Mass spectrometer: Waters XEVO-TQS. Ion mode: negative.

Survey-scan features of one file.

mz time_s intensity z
230.440 561 1.5e7 -
231.017 561 1.5e7 -
147.001 561 1.5e7 -
175.370 561 1.5e7 -
304.653 561 1.5e7 -
304.781 561 1.5e7 -
230.376 561 1.4e7 -
305.165 561 1.4e7 -
231.081 561 1.4e7 -
146.617 561 1.4e7 -
146.873 561 1.4e7 -
305.229 561 1.4e7 -
232.233 561 1.3e7 -
147.194 561 1.2e7 -
230.312 561 1.2e7 -
147.130 561 1.2e7 -
236.844 561 1.1e7 -
236.908 561 1.1e7 -
146.745 563 1.4e7 -
